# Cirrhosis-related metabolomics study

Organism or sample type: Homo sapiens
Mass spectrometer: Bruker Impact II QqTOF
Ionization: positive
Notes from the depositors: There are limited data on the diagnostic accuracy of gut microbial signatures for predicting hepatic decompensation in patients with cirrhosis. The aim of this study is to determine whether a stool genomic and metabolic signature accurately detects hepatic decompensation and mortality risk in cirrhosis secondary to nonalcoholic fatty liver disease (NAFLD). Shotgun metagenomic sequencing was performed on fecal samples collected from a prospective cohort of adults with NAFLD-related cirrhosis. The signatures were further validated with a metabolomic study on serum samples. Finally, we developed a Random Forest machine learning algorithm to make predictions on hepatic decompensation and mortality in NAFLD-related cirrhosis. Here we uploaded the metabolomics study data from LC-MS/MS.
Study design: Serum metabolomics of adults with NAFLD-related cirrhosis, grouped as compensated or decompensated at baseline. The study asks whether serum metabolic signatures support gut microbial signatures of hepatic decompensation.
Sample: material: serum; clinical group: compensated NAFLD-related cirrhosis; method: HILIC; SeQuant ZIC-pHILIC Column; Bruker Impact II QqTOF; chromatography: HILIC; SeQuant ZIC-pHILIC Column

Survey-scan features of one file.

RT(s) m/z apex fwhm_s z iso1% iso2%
665 221.086 6.2e2 27 - - -
665 157.018 2.0e3 22 - - -
665 282.118 8.6e2 36 - - -
665 219.053 5.6e2 9 - - -
665 177.007 1.1e3 17 - - -
665 235.047 5.0e2 6 - - -
666 262.036 7.9e2 4 - - -
666 201.061 6.9e2 27 - - -
666 200.023 5.6e2 14 - - -
667 734.328 5.6e2 7 - - -
667 270.064 5.6e2 3 - - -
668 143.056 5.0e2 11 - - -
669 472.683 1.0e3 9 - - -
670 140.002 7.0e2 26 - - -
670 944.357 6.1e2 10 - - -
670 201.099 4.1e2 14 - - -
672 175.029 1.5e3 27 - - -
672 198.098 4.9e2 8 - - -
674 158.013 6.6e2 5 - - -
675 212.077 6.1e2 7 - - -
677 132.103 6.7e2 94 - - -
677 217.037 8.1e2 19 - - -
677 212.096 5.6e2 18 - - -
678 120.066 5.8e2 14 - - -
679 331.110 6.4e2 8 - - -
680 102.128 4.6e2 10 - - -
680 171.096 8.0e2 43 - - -
680 148.061 5.6e2 6 - - -
681 344.133 8.3e2 50 - - -
682 734.326 4.6e2 6 - - -
683 291.118 5.4e2 4 - - -
684 220.082 7.6e2 20 - - -
685 201.062 4.2e2 3 - - -
686 177.008 6.6e2 17 - - -
688 310.132 5.7e2 4 - - -
691 212.096 5.4e2 10 - - -
691 149.056 8.4e2 6 - - -
692 148.061 7.9e2 8 - - -
692 102.128 5.4e2 5 - - -
694 328.140 5.3e2 4 - - -
